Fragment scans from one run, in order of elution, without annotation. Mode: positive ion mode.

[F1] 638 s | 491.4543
x: [284.297, 285.299, 325.250, 366.371, 367.376, 408.359, 488.423, 489.305, 489.394, 489.426]
RelativeIntensity: [1.000, 0.233, 0.075, 0.897, 0.213, 0.122, 0.217, 0.094, 0.153, 0.329]

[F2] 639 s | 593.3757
x: [308.293, 310.312, 311.312, 318.274, 327.079, 376.321, 377.325, 453.222, 578.487, 591.452]
RelativeIntensity: [0.914, 0.975, 0.193, 0.144, 0.538, 1.000, 0.164, 0.271, 0.203, 0.168]

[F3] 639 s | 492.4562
x: [242.160, 283.218, 284.297, 285.294, 366.370, 367.373, 411.374, 475.342, 490.440, 492.453]
RelativeIntensity: [0.076, 0.094, 0.712, 0.185, 0.234, 0.146, 0.077, 0.092, 0.816, 1.000]

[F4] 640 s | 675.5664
x: [177.089, 193.119, 265.175, 337.236, 359.309, 373.279, 374.285, 376.322, 377.316, 672.529]
RelativeIntensity: [0.572, 0.292, 0.373, 0.905, 0.245, 0.271, 0.271, 0.316, 1.000, 0.668]

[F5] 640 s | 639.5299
x: [193.119, 305.252, 323.267, 324.254, 341.281, 342.267, 351.299, 358.307, 401.225, 402.224]
RelativeIntensity: [0.222, 0.351, 1.000, 0.760, 0.498, 0.209, 0.341, 0.202, 0.296, 0.202]

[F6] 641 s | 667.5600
x: [237.218, 333.291, 350.288, 351.300, 352.279, 369.314, 370.315, 373.287, 665.439, 667.562]
RelativeIntensity: [0.179, 0.488, 0.225, 1.000, 0.598, 0.724, 0.277, 0.526, 0.191, 0.507]

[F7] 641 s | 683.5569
x: [339.300, 349.280, 351.306, 364.351, 367.299, 385.306, 386.311, 525.354, 681.511, 683.558]
RelativeIntensity: [0.261, 0.541, 0.458, 0.230, 0.268, 0.245, 0.221, 0.197, 0.211, 1.000]

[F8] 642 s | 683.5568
x: [349.283, 351.301, 352.280, 369.311, 385.304, 401.227, 403.312, 551.333, 680.575, 683.552]
RelativeIntensity: [0.697, 0.564, 0.700, 0.319, 0.591, 0.312, 0.476, 0.345, 0.406, 1.000]

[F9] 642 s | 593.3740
x: [308.294, 309.183, 309.298, 310.312, 311.310, 327.075, 328.081, 376.321, 453.217, 578.487]
RelativeIntensity: [0.865, 0.148, 0.252, 0.399, 0.167, 1.000, 0.291, 0.873, 0.457, 0.164]

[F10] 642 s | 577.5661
x: [313.318, 322.308, 324.329, 327.078, 339.338, 340.337, 341.350, 342.350, 367.362, 575.428]
RelativeIntensity: [0.122, 0.261, 0.328, 0.093, 1.000, 0.187, 0.914, 0.279, 0.223, 0.164]

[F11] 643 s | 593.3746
x: [308.297, 309.180, 309.300, 310.310, 327.076, 376.322, 453.216, 467.234, 578.489, 591.478]
RelativeIntensity: [0.562, 0.190, 0.175, 0.530, 0.427, 1.000, 0.203, 0.154, 0.246, 0.152]

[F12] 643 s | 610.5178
x: [308.293, 310.311, 311.308, 327.076, 328.078, 376.321, 453.218, 467.232, 593.375, 610.519]
RelativeIntensity: [0.637, 0.470, 0.257, 0.898, 0.278, 0.278, 0.653, 0.643, 0.597, 1.000]

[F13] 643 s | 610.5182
x: [308.292, 309.297, 310.309, 327.079, 376.318, 453.218, 467.234, 593.376, 594.376, 610.519]
RelativeIntensity: [0.938, 0.303, 0.750, 0.837, 0.299, 0.941, 0.405, 0.664, 0.274, 1.000]

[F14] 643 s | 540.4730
x: [209.159, 219.214, 247.032, 282.276, 284.291, 332.295, 537.508, 538.440, 538.491, 540.471]
RelativeIntensity: [0.047, 0.045, 0.043, 0.056, 0.069, 0.045, 0.061, 0.123, 0.099, 1.000]

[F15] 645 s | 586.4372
x: [310.306, 311.313, 362.187, 418.253, 419.253, 474.313, 475.314, 530.374, 531.380, 532.379]
RelativeIntensity: [0.099, 0.138, 0.110, 0.230, 0.153, 1.000, 0.433, 0.453, 0.147, 0.072]

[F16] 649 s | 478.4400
x: [193.121, 243.211, 349.259, 396.378, 396.405, 400.391, 475.407, 475.493, 476.423, 478.444]
RelativeIntensity: [0.063, 0.109, 0.067, 0.075, 0.081, 0.058, 0.191, 0.067, 0.655, 1.000]

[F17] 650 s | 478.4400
x: [168.003, 169.989, 242.189, 354.232, 396.361, 463.384, 475.412, 475.526, 476.423, 478.440]
RelativeIntensity: [0.079, 0.063, 0.055, 0.072, 0.207, 0.048, 0.179, 0.052, 0.482, 1.000]

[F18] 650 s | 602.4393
x: [322.313, 339.339, 340.338, 350.348, 351.337, 367.366, 368.372, 599.541, 600.450, 600.533]
RelativeIntensity: [0.262, 0.295, 0.266, 0.283, 0.267, 1.000, 0.401, 0.267, 0.351, 0.345]

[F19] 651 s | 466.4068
x: [263.278, 299.232, 382.353, 384.364, 386.376, 408.337, 450.400, 463.139, 464.320, 464.423]
RelativeIntensity: [0.066, 0.059, 0.079, 0.065, 0.128, 0.051, 0.079, 0.077, 0.120, 1.000]

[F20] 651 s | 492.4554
x: [167.992, 321.259, 362.028, 383.168, 408.366, 410.374, 472.418, 489.420, 490.437, 492.457]
RelativeIntensity: [0.067, 0.108, 0.078, 0.058, 0.105, 0.114, 0.092, 0.180, 0.804, 1.000]

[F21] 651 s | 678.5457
x: [285.242, 305.090, 343.264, 376.324, 377.314, 477.425, 675.566, 676.467, 676.526, 678.552]
RelativeIntensity: [0.155, 0.180, 1.000, 0.402, 0.158, 0.151, 0.317, 0.148, 0.781, 0.634]

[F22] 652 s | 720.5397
x: [260.129, 278.136, 496.289, 548.389, 608.413, 609.410, 660.519, 705.497, 718.448, 720.540]
RelativeIntensity: [0.111, 0.114, 0.175, 0.128, 0.500, 0.164, 0.134, 0.174, 0.112, 1.000]

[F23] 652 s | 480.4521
x: [241.195, 285.014, 365.270, 397.407, 464.415, 466.443, 477.426, 478.359, 478.440, 480.455]
RelativeIntensity: [0.066, 0.079, 0.066, 0.083, 0.103, 0.079, 0.295, 0.083, 1.000, 0.847]

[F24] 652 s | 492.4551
x: [271.254, 273.195, 408.357, 409.358, 410.380, 460.357, 478.453, 489.444, 490.440, 492.456]
RelativeIntensity: [0.082, 0.071, 0.082, 0.099, 0.216, 0.070, 0.076, 0.071, 0.864, 1.000]

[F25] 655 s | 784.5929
x: [186.079, 204.087, 229.097, 307.265, 309.275, 311.296, 351.293, 440.438, 781.536, 782.542]
RelativeIntensity: [0.316, 1.000, 0.210, 0.235, 0.417, 0.231, 0.208, 0.249, 0.519, 0.596]

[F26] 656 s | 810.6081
x: [186.073, 204.086, 283.263, 534.261, 535.265, 536.260, 737.496, 806.578, 807.582, 808.580]
RelativeIntensity: [0.344, 0.966, 0.242, 0.380, 1.000, 0.177, 0.140, 0.434, 0.491, 0.245]

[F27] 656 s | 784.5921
x: [184.083, 186.077, 204.086, 244.136, 290.139, 309.274, 310.282, 669.409, 781.537, 782.528]
RelativeIntensity: [0.246, 0.979, 1.000, 0.193, 0.260, 0.566, 0.273, 0.247, 0.620, 0.396]

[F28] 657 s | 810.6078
x: [186.077, 187.077, 204.086, 534.261, 535.269, 536.275, 806.569, 807.576, 808.457, 808.573]
RelativeIntensity: [0.253, 0.102, 0.827, 0.256, 1.000, 0.109, 0.095, 0.427, 0.123, 0.177]

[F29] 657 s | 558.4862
x: [252.266, 275.068, 275.216, 431.361, 555.453, 555.492, 556.437, 556.491, 556.539, 558.492]
RelativeIntensity: [0.155, 0.144, 0.139, 0.156, 0.172, 0.169, 0.141, 0.251, 0.185, 1.000]

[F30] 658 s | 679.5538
x: [341.251, 343.262, 344.269, 349.288, 350.269, 367.293, 376.321, 385.306, 676.557, 679.561]
RelativeIntensity: [0.332, 1.000, 0.673, 0.699, 0.375, 0.487, 0.860, 0.585, 0.364, 0.429]

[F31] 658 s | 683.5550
x: [221.044, 239.054, 339.301, 349.285, 367.294, 368.277, 385.308, 386.302, 403.317, 683.556]
RelativeIntensity: [0.298, 0.531, 0.381, 0.635, 0.394, 0.446, 0.722, 0.280, 0.327, 1.000]

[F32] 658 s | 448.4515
x: [178.161, 210.182, 267.242, 267.299, 368.340, 445.458, 445.519, 446.380, 446.466, 448.456]
RelativeIntensity: [0.151, 0.210, 0.129, 0.138, 0.149, 0.268, 0.125, 0.447, 0.188, 1.000]

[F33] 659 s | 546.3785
x: [193.014, 218.164, 345.364, 382.352, 477.413, 499.491, 543.443, 543.530, 544.480, 546.380]
RelativeIntensity: [0.086, 0.086, 0.101, 0.101, 0.082, 0.107, 0.092, 0.126, 0.240, 1.000]

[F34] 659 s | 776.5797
x: [197.080, 225.041, 229.209, 235.092, 299.056, 335.221, 361.024, 773.556, 774.557, 774.637]
RelativeIntensity: [1.000, 0.361, 0.226, 0.236, 0.228, 0.247, 0.226, 0.344, 0.282, 0.291]

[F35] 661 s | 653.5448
x: [310.314, 319.280, 337.283, 338.266, 339.277, 351.305, 352.281, 369.315, 370.319, 650.565]
RelativeIntensity: [0.270, 0.593, 0.956, 0.666, 0.236, 0.552, 1.000, 0.762, 0.815, 0.279]

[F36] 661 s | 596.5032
x: [241.197, 283.265, 310.310, 311.314, 338.343, 376.323, 377.318, 578.495, 594.498, 596.505]
RelativeIntensity: [0.252, 0.129, 0.826, 0.301, 0.087, 0.493, 0.190, 0.124, 0.118, 1.000]

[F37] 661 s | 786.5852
x: [264.125, 287.203, 549.415, 674.466, 708.350, 782.540, 783.534, 783.578, 784.570, 786.584]
RelativeIntensity: [0.051, 0.055, 0.056, 0.099, 0.060, 0.157, 0.063, 0.053, 0.156, 1.000]

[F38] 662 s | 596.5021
x: [241.195, 310.308, 311.311, 318.282, 328.335, 376.318, 377.324, 578.492, 593.493, 596.502]
RelativeIntensity: [0.173, 1.000, 0.252, 0.076, 0.052, 0.329, 0.139, 0.133, 0.086, 0.700]

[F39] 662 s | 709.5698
x: [365.307, 394.295, 411.321, 412.325, 453.211, 580.354, 691.491, 706.574, 707.453, 709.568]
RelativeIntensity: [0.327, 0.474, 0.909, 0.405, 0.385, 0.549, 0.370, 0.354, 0.303, 1.000]

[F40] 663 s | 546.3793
x: [167.993, 239.174, 264.292, 465.350, 489.428, 527.482, 530.392, 543.479, 544.509, 546.380]
RelativeIntensity: [0.038, 0.031, 0.039, 0.033, 0.033, 0.035, 0.043, 0.042, 0.087, 1.000]

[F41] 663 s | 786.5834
x: [336.147, 338.152, 675.449, 708.359, 764.545, 782.540, 783.555, 784.567, 785.049, 786.587]
RelativeIntensity: [0.069, 0.094, 0.150, 0.057, 0.059, 0.156, 0.200, 0.345, 0.059, 1.000]

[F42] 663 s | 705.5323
x: [309.302, 393.315, 453.214, 579.350, 591.461, 592.457, 605.383, 606.388, 702.551, 703.538]
RelativeIntensity: [0.285, 0.287, 0.474, 1.000, 0.720, 0.320, 0.670, 0.315, 0.292, 0.297]

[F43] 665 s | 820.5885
x: [186.076, 204.087, 309.278, 538.333, 539.338, 564.350, 565.342, 817.573, 818.568, 820.587]
RelativeIntensity: [0.033, 0.060, 0.027, 0.065, 0.021, 0.074, 0.033, 0.022, 0.027, 1.000]

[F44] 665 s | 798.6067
x: [175.148, 186.078, 187.078, 204.087, 205.087, 315.221, 541.528, 794.570, 795.580, 796.544]
RelativeIntensity: [0.057, 0.313, 0.183, 1.000, 0.157, 0.077, 0.070, 0.098, 0.188, 0.070]

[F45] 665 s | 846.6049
x: [187.081, 225.038, 247.108, 339.172, 564.349, 565.346, 566.345, 808.003, 843.597, 846.604]
RelativeIntensity: [0.012, 0.011, 0.010, 0.012, 0.112, 0.076, 0.010, 0.018, 0.011, 1.000]

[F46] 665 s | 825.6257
x: [186.079, 204.086, 205.092, 264.171, 325.314, 539.349, 821.601, 822.585, 823.520, 823.602]
RelativeIntensity: [0.198, 1.000, 0.122, 0.043, 0.047, 0.052, 0.339, 0.227, 0.048, 0.137]

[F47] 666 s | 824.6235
x: [186.077, 204.086, 325.315, 400.260, 539.344, 564.354, 678.583, 820.586, 821.597, 822.593]
RelativeIntensity: [0.477, 1.000, 0.053, 0.076, 0.059, 0.080, 0.065, 0.644, 0.610, 0.475]

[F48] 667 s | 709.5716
x: [258.182, 310.309, 393.308, 394.301, 411.318, 412.325, 691.483, 706.406, 707.559, 709.569]
RelativeIntensity: [0.489, 0.357, 0.342, 0.400, 1.000, 0.410, 0.437, 0.687, 0.623, 0.747]

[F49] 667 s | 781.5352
x: [274.170, 307.269, 409.192, 475.266, 587.469, 760.605, 765.609, 779.525, 779.580, 781.533]
RelativeIntensity: [0.061, 0.078, 0.110, 0.057, 0.062, 0.078, 0.059, 0.136, 0.101, 1.000]

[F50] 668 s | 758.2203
x: [239.095, 299.059, 341.016, 344.974, 355.068, 359.028, 360.027, 415.035, 416.034, 498.377]
RelativeIntensity: [0.377, 1.000, 0.281, 0.289, 0.446, 0.577, 0.333, 0.531, 0.284, 0.679]

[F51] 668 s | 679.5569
x: [343.257, 349.284, 350.273, 367.296, 368.278, 376.319, 385.304, 403.314, 676.525, 679.552]
RelativeIntensity: [1.000, 0.700, 0.436, 0.389, 0.471, 0.899, 0.892, 0.417, 0.437, 0.570]

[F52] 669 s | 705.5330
x: [286.144, 304.154, 322.168, 327.075, 434.286, 453.217, 579.358, 591.460, 703.515, 705.524]
RelativeIntensity: [0.490, 0.458, 0.603, 0.263, 0.529, 0.608, 0.642, 0.678, 0.265, 1.000]

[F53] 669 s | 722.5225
x: [197.078, 241.198, 377.321, 453.215, 579.354, 580.359, 705.499, 706.510, 719.591, 720.567]
RelativeIntensity: [0.154, 0.110, 0.089, 0.163, 0.745, 0.136, 1.000, 0.138, 0.122, 0.096]

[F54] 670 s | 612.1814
x: [239.095, 267.000, 281.050, 285.010, 299.061, 310.311, 355.069, 356.068, 357.068, 418.995]
RelativeIntensity: [0.459, 0.224, 0.208, 0.436, 0.479, 0.982, 1.000, 0.291, 0.382, 0.315]

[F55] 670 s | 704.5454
x: [286.141, 304.156, 322.165, 350.160, 434.290, 462.282, 580.361, 591.451, 684.432, 704.547]
RelativeIntensity: [0.473, 0.517, 1.000, 0.393, 0.565, 0.721, 0.467, 0.480, 0.394, 0.342]

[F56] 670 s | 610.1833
x: [221.084, 239.095, 266.999, 285.010, 299.061, 310.310, 355.069, 356.070, 400.983, 418.992]
RelativeIntensity: [0.191, 0.438, 0.161, 0.393, 0.349, 0.487, 1.000, 0.406, 0.193, 0.254]

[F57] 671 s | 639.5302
x: [189.164, 278.249, 281.262, 305.258, 323.274, 324.254, 325.256, 341.278, 352.285, 637.505]
RelativeIntensity: [0.250, 0.196, 0.316, 0.525, 0.616, 0.707, 0.206, 0.811, 0.392, 1.000]

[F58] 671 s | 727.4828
x: [193.095, 197.081, 203.182, 236.113, 263.129, 706.495, 707.504, 723.519, 725.562, 727.487]
RelativeIntensity: [0.051, 0.072, 0.048, 0.051, 0.065, 0.107, 0.067, 0.059, 0.099, 1.000]

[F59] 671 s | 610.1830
x: [239.095, 285.011, 286.012, 299.063, 310.310, 311.312, 355.069, 356.072, 400.985, 418.996]
RelativeIntensity: [0.361, 0.476, 0.153, 0.375, 0.365, 0.130, 1.000, 0.304, 0.171, 0.157]

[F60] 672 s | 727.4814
x: [197.082, 228.183, 327.276, 500.418, 505.332, 617.462, 642.402, 723.271, 725.511, 727.479]
RelativeIntensity: [0.137, 0.050, 0.052, 0.045, 0.049, 0.045, 0.042, 0.045, 0.046, 1.000]

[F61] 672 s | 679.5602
x: [339.304, 343.265, 349.285, 350.270, 367.296, 368.280, 376.320, 377.319, 385.307, 453.220]
RelativeIntensity: [0.268, 0.317, 0.772, 0.265, 0.300, 0.401, 0.555, 0.332, 1.000, 0.381]

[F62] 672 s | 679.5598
x: [207.205, 343.264, 344.274, 349.283, 367.297, 368.284, 377.316, 385.306, 453.229, 679.556]
RelativeIntensity: [0.267, 0.714, 0.256, 0.695, 0.446, 0.389, 0.254, 1.000, 0.367, 0.358]

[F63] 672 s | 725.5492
x: [197.078, 453.221, 579.356, 580.361, 705.500, 706.502, 707.525, 722.595, 723.550, 723.633]
RelativeIntensity: [0.209, 0.207, 0.673, 0.568, 1.000, 0.729, 0.206, 0.169, 0.165, 0.176]

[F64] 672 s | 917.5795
x: [579.253, 580.270, 580.302, 607.240, 639.282, 639.840, 640.287, 885.546, 914.624, 917.577]
RelativeIntensity: [0.428, 0.248, 0.164, 0.187, 0.779, 0.121, 0.284, 0.137, 0.106, 1.000]

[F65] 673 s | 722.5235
x: [189.166, 197.082, 453.224, 579.360, 580.363, 705.501, 706.502, 707.507, 708.521, 720.534]
RelativeIntensity: [0.087, 0.162, 0.112, 0.720, 0.221, 1.000, 0.572, 0.290, 0.085, 0.086]

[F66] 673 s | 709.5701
x: [375.300, 393.309, 394.296, 411.316, 429.339, 580.359, 706.413, 706.508, 707.408, 709.577]
RelativeIntensity: [0.240, 0.220, 0.519, 0.534, 0.204, 0.192, 1.000, 0.241, 0.615, 0.862]

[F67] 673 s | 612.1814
x: [239.090, 281.054, 285.009, 299.060, 303.022, 310.309, 311.311, 355.072, 356.075, 610.528]
RelativeIntensity: [0.233, 0.244, 0.361, 0.776, 0.195, 0.914, 0.205, 1.000, 0.254, 0.357]

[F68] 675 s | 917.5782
x: [532.286, 565.242, 579.263, 607.257, 639.280, 640.283, 799.536, 885.568, 886.556, 917.581]
RelativeIntensity: [0.093, 0.104, 0.266, 0.095, 1.000, 0.532, 0.093, 0.163, 0.208, 0.883]

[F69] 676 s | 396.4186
x: [270.213, 312.116, 312.341, 379.308, 394.256, 394.344, 394.429, 396.420]
RelativeIntensity: [0.034, 0.036, 0.042, 0.053, 0.056, 0.094, 0.035, 1.000]

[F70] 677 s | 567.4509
x: [175.016, 207.101, 231.078, 247.212, 311.302, 373.238, 403.306, 548.438, 564.511, 565.490]
RelativeIntensity: [1.000, 0.200, 0.550, 0.222, 0.153, 0.151, 0.148, 0.182, 0.262, 0.155]

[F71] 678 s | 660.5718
x: [263.236, 360.307, 363.270, 377.317, 395.327, 547.427, 656.542, 657.548, 658.409, 658.535]
RelativeIntensity: [0.135, 0.138, 0.224, 1.000, 0.316, 0.143, 0.193, 0.608, 0.116, 0.474]

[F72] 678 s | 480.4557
x: [226.213, 255.283, 269.111, 391.251, 429.449, 431.478, 477.430, 478.338, 478.443, 480.451]
RelativeIntensity: [0.074, 0.082, 0.107, 0.081, 0.098, 0.079, 0.243, 0.215, 0.538, 1.000]

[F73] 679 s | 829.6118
x: [200.186, 208.026, 253.202, 284.116, 307.249, 308.267, 495.360, 826.451, 827.446, 829.621]
RelativeIntensity: [0.115, 0.109, 0.117, 0.109, 0.119, 0.264, 0.141, 0.110, 0.150, 1.000]

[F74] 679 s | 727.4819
x: [454.225, 580.369, 671.510, 685.440, 706.513, 707.498, 708.664, 724.491, 725.456, 727.480]
RelativeIntensity: [0.037, 0.022, 0.022, 0.032, 0.027, 0.024, 0.021, 0.027, 0.028, 1.000]

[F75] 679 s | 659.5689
x: [201.163, 331.318, 373.276, 377.311, 551.336, 656.542, 657.385, 657.540, 657.588, 659.560]
RelativeIntensity: [0.237, 0.183, 0.344, 0.346, 0.269, 1.000, 0.180, 0.881, 0.191, 0.235]

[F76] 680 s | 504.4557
x: [223.143, 224.153, 273.263, 401.229, 403.241, 422.366, 486.415, 501.438, 502.428, 502.493]
RelativeIntensity: [1.000, 0.290, 0.188, 0.188, 0.139, 0.188, 0.234, 0.190, 0.403, 0.143]

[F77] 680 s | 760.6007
x: [498.378, 499.384, 500.397, 551.333, 608.384, 705.497, 757.504, 758.493, 758.541, 760.599]
RelativeIntensity: [0.280, 0.156, 0.142, 0.142, 0.175, 0.130, 0.149, 0.159, 0.142, 1.000]

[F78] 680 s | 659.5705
x: [377.311, 439.204, 495.265, 496.277, 547.433, 551.328, 607.393, 656.537, 657.400, 657.501]
RelativeIntensity: [0.082, 0.161, 0.992, 0.074, 0.064, 1.000, 0.109, 0.154, 0.077, 0.101]

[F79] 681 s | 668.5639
x: [333.287, 351.300, 352.290, 353.288, 369.312, 370.316, 496.269, 497.272, 553.343, 668.556]
RelativeIntensity: [0.418, 1.000, 0.705, 0.138, 0.666, 0.207, 0.189, 0.312, 0.181, 0.145]

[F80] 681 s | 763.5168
x: [453.212, 498.376, 499.377, 552.324, 579.367, 664.326, 705.501, 706.496, 760.602, 761.618]
RelativeIntensity: [0.195, 0.255, 0.176, 0.218, 0.269, 0.247, 0.477, 0.309, 1.000, 0.514]

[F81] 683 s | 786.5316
x: [495.270, 551.328, 552.319, 607.394, 608.388, 609.391, 663.471, 664.361, 664.447, 782.659]
RelativeIntensity: [0.434, 1.000, 0.363, 0.834, 0.755, 0.171, 0.383, 0.161, 0.189, 0.210]

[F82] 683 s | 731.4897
x: [551.330, 607.396, 608.394, 686.440, 687.445, 727.480, 727.566, 728.482, 728.560, 729.478]
RelativeIntensity: [0.292, 0.099, 0.089, 0.202, 0.140, 0.306, 0.090, 1.000, 0.140, 0.330]

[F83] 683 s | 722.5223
x: [495.263, 496.268, 551.328, 579.359, 607.389, 608.394, 663.447, 685.439, 705.501, 706.506]
RelativeIntensity: [0.489, 0.342, 1.000, 0.505, 0.887, 0.396, 0.334, 0.554, 0.789, 0.386]

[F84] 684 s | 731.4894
x: [495.267, 551.328, 607.376, 617.472, 664.461, 686.444, 687.438, 727.480, 728.482, 729.483]
RelativeIntensity: [0.096, 0.183, 0.166, 0.118, 0.097, 0.157, 0.251, 0.565, 1.000, 0.438]

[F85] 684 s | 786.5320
x: [213.096, 236.147, 281.263, 495.265, 496.277, 551.329, 607.393, 608.390, 609.381, 663.451]
RelativeIntensity: [0.118, 0.118, 0.140, 0.153, 0.155, 0.844, 1.000, 0.238, 0.146, 0.249]

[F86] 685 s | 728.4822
x: [551.325, 552.331, 553.335, 608.384, 685.439, 686.439, 687.444, 708.503, 726.574, 728.483]
RelativeIntensity: [0.037, 0.052, 0.035, 0.033, 0.457, 0.371, 0.074, 0.034, 0.031, 1.000]

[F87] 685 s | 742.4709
x: [167.993, 175.166, 177.169, 215.180, 217.193, 259.230, 313.268, 358.139, 572.283, 742.467]
RelativeIntensity: [0.637, 0.733, 1.000, 0.726, 0.795, 0.705, 0.596, 0.774, 0.781, 1.000]

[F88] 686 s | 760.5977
x: [184.075, 197.078, 236.149, 498.384, 499.384, 500.398, 579.360, 607.396, 757.605, 760.607]
RelativeIntensity: [0.406, 0.503, 0.263, 0.713, 0.282, 0.309, 0.235, 0.198, 0.248, 1.000]

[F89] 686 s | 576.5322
x: [252.269, 253.239, 253.272, 264.167, 266.283, 269.172, 298.277, 299.285, 341.347, 574.494]
RelativeIntensity: [1.000, 0.054, 0.206, 0.061, 0.128, 0.058, 0.360, 0.112, 0.063, 0.105]

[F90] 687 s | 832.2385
x: [225.044, 239.098, 281.049, 299.062, 355.066, 356.074, 359.035, 415.041, 829.614, 830.612]
RelativeIntensity: [0.170, 0.341, 0.213, 0.312, 1.000, 0.176, 0.140, 0.342, 0.565, 0.286]

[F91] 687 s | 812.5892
x: [231.195, 251.163, 257.232, 289.227, 307.267, 347.283, 499.318, 555.505, 773.592, 809.535]
RelativeIntensity: [0.420, 0.425, 0.440, 0.415, 0.389, 1.000, 0.435, 0.430, 0.451, 0.420]

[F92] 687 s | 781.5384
x: [251.183, 359.092, 395.261, 400.316, 551.312, 749.501, 750.510, 750.551, 779.557, 781.540]
RelativeIntensity: [0.164, 0.144, 0.145, 0.151, 0.172, 1.000, 0.356, 0.271, 0.170, 0.248]

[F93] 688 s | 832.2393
x: [221.087, 225.042, 239.094, 299.060, 300.062, 355.066, 356.070, 415.038, 829.615, 830.618]
RelativeIntensity: [0.216, 0.183, 0.346, 0.414, 0.243, 1.000, 0.366, 0.244, 0.557, 0.215]

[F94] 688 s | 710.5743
x: [204.185, 375.300, 376.276, 393.311, 394.295, 411.319, 412.318, 429.334, 691.564, 710.573]
RelativeIntensity: [0.270, 1.000, 0.282, 0.547, 0.767, 0.501, 0.409, 0.491, 0.561, 0.956]

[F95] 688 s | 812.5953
x: [232.200, 233.174, 233.201, 289.231, 399.275, 429.273, 454.137, 639.463, 640.298, 809.619]
RelativeIntensity: [0.429, 0.565, 0.627, 0.593, 0.429, 0.491, 0.441, 0.514, 0.441, 1.000]

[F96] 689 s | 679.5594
x: [349.283, 367.295, 385.306, 495.267, 496.278, 551.332, 552.333, 607.388, 608.400, 679.558]
RelativeIntensity: [0.461, 0.319, 0.458, 0.614, 0.239, 1.000, 0.239, 0.569, 0.259, 0.225]

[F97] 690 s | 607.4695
x: [324.323, 325.225, 341.350, 343.350, 367.365, 566.417, 574.488, 604.574, 605.548, 607.463]
RelativeIntensity: [0.158, 0.116, 0.222, 0.132, 0.608, 0.118, 0.114, 0.278, 0.121, 1.000]

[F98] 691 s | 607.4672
x: [207.093, 324.324, 341.357, 342.361, 367.372, 368.365, 424.323, 498.462, 604.572, 607.465]
RelativeIntensity: [0.093, 0.081, 0.235, 0.079, 0.093, 0.096, 0.082, 0.102, 0.115, 1.000]

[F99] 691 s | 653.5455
x: [241.194, 323.271, 333.288, 337.281, 338.271, 341.282, 351.300, 352.299, 364.354, 369.310]
RelativeIntensity: [0.449, 0.428, 0.375, 0.946, 0.530, 0.442, 1.000, 0.669, 0.987, 0.623]

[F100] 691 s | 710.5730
x: [365.312, 375.300, 393.310, 411.321, 412.322, 429.331, 580.363, 707.496, 707.565, 710.564]
RelativeIntensity: [0.277, 0.439, 0.218, 1.000, 0.410, 0.332, 0.186, 0.163, 0.200, 0.365]

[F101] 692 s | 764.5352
x: [453.222, 498.380, 499.381, 579.358, 705.503, 706.507, 760.604, 761.610, 762.629, 764.525]
RelativeIntensity: [0.155, 0.163, 0.163, 0.321, 0.649, 0.282, 0.135, 0.155, 0.527, 1.000]

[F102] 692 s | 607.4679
x: [181.142, 305.243, 308.307, 324.328, 350.342, 351.343, 368.370, 604.559, 605.442, 607.472]
RelativeIntensity: [0.125, 0.130, 0.138, 0.122, 0.183, 0.136, 0.198, 0.127, 0.146, 1.000]

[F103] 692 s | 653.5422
x: [241.199, 319.275, 324.251, 337.287, 338.267, 351.301, 359.292, 364.356, 650.532, 653.547]
RelativeIntensity: [0.306, 0.371, 0.374, 0.411, 0.662, 1.000, 0.333, 0.731, 0.304, 0.929]

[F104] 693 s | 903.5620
x: [239.091, 359.020, 538.266, 565.248, 567.250, 625.261, 626.274, 885.548, 886.550, 903.569]
RelativeIntensity: [0.175, 0.240, 0.435, 0.285, 0.161, 1.000, 0.634, 0.819, 0.169, 0.562]

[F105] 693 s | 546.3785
x: [167.994, 191.183, 310.306, 331.276, 380.320, 449.404, 543.468, 544.406, 544.490, 546.380]
RelativeIntensity: [0.060, 0.047, 0.075, 0.044, 0.049, 0.056, 0.057, 0.050, 0.148, 1.000]

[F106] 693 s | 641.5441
x: [265.247, 278.237, 323.266, 324.246, 351.300, 352.283, 369.307, 639.496, 639.566, 639.615]
RelativeIntensity: [0.197, 0.167, 0.268, 0.214, 0.597, 1.000, 0.199, 0.178, 0.184, 0.212]

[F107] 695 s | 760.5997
x: [191.075, 197.079, 480.370, 494.347, 498.378, 500.394, 579.359, 606.467, 758.505, 760.609]
RelativeIntensity: [0.101, 0.167, 0.124, 0.133, 0.513, 0.200, 0.194, 0.125, 0.125, 1.000]

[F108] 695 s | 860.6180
x: [194.148, 255.231, 271.192, 309.279, 351.150, 425.273, 563.411, 642.039, 800.487, 860.623]
RelativeIntensity: [0.112, 0.112, 0.103, 0.099, 0.121, 0.112, 0.102, 0.098, 0.098, 1.000]

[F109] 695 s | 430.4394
x: [238.187, 240.280, 282.220, 310.125, 340.139, 428.333, 428.385, 428.424, 430.440]
RelativeIntensity: [0.036, 0.048, 0.090, 0.061, 0.056, 0.234, 0.056, 0.132, 1.000]

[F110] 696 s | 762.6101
x: [453.221, 480.369, 498.379, 499.391, 500.386, 580.357, 705.495, 706.503, 760.605, 762.611]
RelativeIntensity: [0.271, 0.233, 0.884, 0.232, 0.349, 0.234, 0.567, 0.286, 0.867, 1.000]

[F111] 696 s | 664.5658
x: [237.219, 333.291, 351.300, 352.286, 364.361, 365.354, 369.309, 370.308, 387.323, 551.330]
RelativeIntensity: [0.075, 0.194, 1.000, 0.589, 0.243, 0.049, 0.760, 0.085, 0.077, 0.046]

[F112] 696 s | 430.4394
x: [216.121, 333.204, 372.319, 372.377, 387.195, 399.191, 415.360, 428.327, 428.419, 430.438]
RelativeIntensity: [0.088, 0.096, 0.044, 0.099, 0.075, 0.115, 0.098, 0.293, 0.142, 1.000]

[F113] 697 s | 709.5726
x: [375.300, 411.316, 412.328, 429.329, 454.221, 580.368, 706.544, 706.622, 707.393, 709.580]
RelativeIntensity: [0.296, 1.000, 0.298, 0.573, 0.328, 0.391, 0.457, 0.536, 0.300, 0.840]

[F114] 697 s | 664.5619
x: [237.222, 305.296, 333.289, 351.299, 352.287, 364.356, 365.361, 369.311, 370.317, 387.327]
RelativeIntensity: [0.123, 0.093, 0.289, 1.000, 0.651, 0.311, 0.099, 0.989, 0.125, 0.107]

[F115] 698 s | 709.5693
x: [282.280, 348.316, 375.305, 376.306, 394.311, 411.318, 429.331, 706.499, 706.559, 706.617]
RelativeIntensity: [0.212, 0.211, 0.221, 0.274, 0.231, 1.000, 0.223, 0.310, 0.286, 0.215]

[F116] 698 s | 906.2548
x: [225.040, 239.095, 299.062, 355.067, 356.068, 359.028, 360.029, 429.089, 431.085, 625.269]
RelativeIntensity: [0.200, 0.393, 0.285, 0.860, 0.286, 1.000, 0.334, 0.383, 0.199, 0.323]

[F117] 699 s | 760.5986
x: [184.075, 185.135, 197.082, 498.378, 500.394, 579.381, 650.485, 705.518, 706.648, 760.601]
RelativeIntensity: [0.147, 0.124, 0.126, 0.193, 0.115, 0.113, 0.193, 0.103, 0.112, 1.000]

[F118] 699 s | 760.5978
x: [203.176, 219.087, 324.137, 480.371, 494.345, 498.378, 579.362, 650.458, 651.451, 705.495]
RelativeIntensity: [0.310, 0.229, 0.227, 0.648, 0.268, 1.000, 0.300, 0.332, 0.276, 0.366]

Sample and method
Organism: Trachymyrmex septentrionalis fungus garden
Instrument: maXis
Material: fungus garden
Extract: dichloromethane/methanol
Method: C18 reversed phase, ESI, maXis Q-TOF
Project: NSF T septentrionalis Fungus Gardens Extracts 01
